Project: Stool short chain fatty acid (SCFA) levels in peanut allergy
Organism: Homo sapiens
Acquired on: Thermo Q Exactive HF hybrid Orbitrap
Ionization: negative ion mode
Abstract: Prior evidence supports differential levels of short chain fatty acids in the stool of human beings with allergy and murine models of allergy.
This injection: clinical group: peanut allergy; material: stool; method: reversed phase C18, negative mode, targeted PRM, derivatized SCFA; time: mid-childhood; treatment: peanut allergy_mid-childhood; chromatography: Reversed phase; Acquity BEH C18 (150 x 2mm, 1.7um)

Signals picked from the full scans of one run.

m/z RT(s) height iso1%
475.861 373 5.0e3 -
174.998 373 1.5e4 -
324.883 373 9.2e3 -
355.109 373 6.1e3 -
196.944 373 5.5e3 -
344.980 373 5.1e3 -
222.919 373 5.1e3 -
170.870 374 8.3e3 -
401.883 374 5.4e3 -
325.056 374 2.4e4 -
252.997 374 1.6e4 -
356.965 374 1.5e4 -
365.890 374 9.5e3 -
453.927 374 5.9e3 -
163.039 374 5.8e3 -
401.991 374 5.3e3 -
357.955 374 5.1e3 -
324.909 374 5.0e3 -
355.957 374 2.3e4 -
354.967 374 1.8e4 -
348.132 374 1.3e4 -
258.066 374 1.0e4 -
199.899 374 1.0e4 -
391.963 374 7.6e3 -
293.045 374 6.0e3 -
317.893 374 5.2e3 -
339.912 374 8.8e3 -
371.062 374 6.8e3 -
381.934 374 6.2e3 -
231.956 374 6.0e3 -
392.847 375 6.2e3 -
393.044 375 5.3e3 -
464.879 375 6.2e3 -
165.930 375 5.5e3 -
224.883 375 5.2e3 -
182.921 375 2.1e4 -
272.945 375 8.1e3 -
254.942 375 6.5e3 -
323.939 375 6.0e3 -
288.915 375 5.3e3 -
209.834 376 5.6e3 -
220.913 376 5.4e3 -
342.825 376 5.0e3 -
366.179 377 1.5e4 -
196.947 377 9.5e3 -
370.066 377 5.4e3 -
300.932 377 5.3e3 -
182.921 377 2.6e4 -
302.079 377 2.3e4 20
392.108 377 7.2e3 -
291.866 377 5.5e3 -
314.092 378 1.6e4 -
336.168 378 1.2e4 -
348.084 378 1.2e4 -
291.110 378 1.2e4 -
326.119 378 1.0e4 -
389.892 378 7.7e3 -
243.011 378 6.9e3 -
230.900 378 6.7e3 -
296.089 378 6.3e3 -
346.103 378 6.0e3 -
226.911 378 5.3e3 -
266.910 378 5.1e3 -
235.990 378 1.3e4 -
344.110 378 2.6e4 17
182.921 378 2.5e4 -
320.118 378 1.6e4 -
323.100 378 1.1e4 -
298.105 378 7.8e3 -
420.860 378 7.1e3 -
287.079 379 2.6e4 -
398.135 379 7.2e3 -
350.075 379 6.0e3 -
412.098 379 5.6e3 -
382.193 379 1.0e4 -
352.129 379 7.6e3 -
441.893 379 5.3e3 -
483.855 379 5.3e3 -
199.899 379 9.6e3 -
206.057 379 7.9e3 -
152.925 379 7.3e3 -
334.082 379 6.0e3 -
322.116 379 5.5e3 -
250.884 379 5.5e3 -
492.806 380 5.4e3 -
166.014 380 5.2e3 -
250.047 380 6.6e3 -
215.010 380 3.1e4 -
207.976 380 6.4e3 -
463.897 380 7.5e3 -
377.858 380 5.7e3 -
279.110 381 1.7e4 -
421.047 381 1.6e4 -
300.920 381 6.0e3 -
354.898 381 5.6e3 -
380.158 381 5.4e3 -
277.915 381 1.4e4 -
220.913 381 5.5e3 -
290.950 381 5.3e3 -
376.183 381 1.4e4 -
199.899 381 9.7e3 -
235.963 381 5.5e3 -
168.905 381 5.9e3 -
369.922 381 5.2e3 -
312.140 382 7.4e3 -
187.873 382 5.3e3 -
345.865 382 5.9e3 -
174.996 382 2.3e4 -
337.116 382 1.2e4 -
181.016 382 1.2e4 -
400.910 382 7.9e3 -
207.984 382 6.3e3 -
456.880 382 5.3e3 -
278.079 382 5.2e3 -
184.889 382 5.0e3 -
266.079 383 2.0e4 -
263.150 383 8.7e3 -
379.923 383 1.5e4 -
222.962 383 8.7e3 -
408.190 383 7.7e3 -
422.946 383 7.4e3 -
232.764 383 6.7e3 -
220.036 383 6.4e3 -
276.923 383 6.1e3 -
281.855 383 5.3e3 -
308.907 383 6.0e3 -
151.039 384 6.6e3 -
199.899 384 9.2e3 -
270.949 384 5.5e3 -
282.880 384 5.0e3 -
171.019 384 7.0e3 -
388.101 384 6.7e3 -
324.909 384 5.1e3 -
287.913 384 5.1e3 -
237.908 384 5.0e3 -
174.914 384 2.4e4 -
235.862 384 1.3e4 -
367.218 385 8.6e3 -
193.926 385 5.8e3 -
220.913 385 5.6e3 -
390.893 385 5.3e3 -
382.912 385 5.1e3 -
225.916 385 7.9e3 -
159.886 385 5.8e3 -
182.921 385 2.8e4 -
158.014 385 6.6e3 -
235.963 385 5.8e3 -
174.997 386 1.9e4 -
339.912 386 1.2e4 -
191.145 386 1.1e4 -
235.991 386 1.0e4 -
174.002 386 9.9e3 -
181.016 386 9.7e3 -
214.948 386 6.5e3 -
230.900 386 5.9e3 -
196.885 386 5.4e3 -
256.937 386 5.4e3 -
410.067 386 1.9e4 -
362.148 386 1.7e4 -
160.841 386 8.9e3 -
199.899 386 1.2e4 -
174.996 387 1.9e4 -
292.058 387 1.1e4 -
189.053 387 6.3e3 -
421.843 387 6.2e3 -
166.014 387 5.5e3 -
187.873 387 5.8e3 -
325.185 387 5.0e3 -
415.867 387 6.9e3 -
459.139 388 5.5e3 -
317.893 388 5.0e3 -
303.932 388 5.0e3 -
360.954 388 2.0e4 -
433.837 388 5.4e3 -
207.985 388 5.4e3 -
332.933 388 5.0e3 -
332.051 388 2.1e4 -
300.040 388 6.9e3 -
366.041 388 6.7e3 -
325.116 388 6.1e3 -
265.060 388 5.5e3 -
441.893 388 5.0e3 -
361.962 389 1.8e4 -
362.952 389 1.3e4 -
344.980 389 5.6e3 -
378.056 389 5.2e3 -
220.073 389 1.4e4 -
363.960 389 1.2e4 -
468.897 389 5.4e3 -
411.856 389 6.3e3 -
290.874 389 5.5e3 -
237.898 390 5.7e3 -
436.878 390 1.4e4 -
323.100 390 5.6e3 -
199.899 390 1.1e4 -
249.905 390 6.2e3 -
295.906 390 5.3e3 -
261.135 390 5.3e3 -
183.913 390 5.0e3 -
165.930 390 6.8e3 -
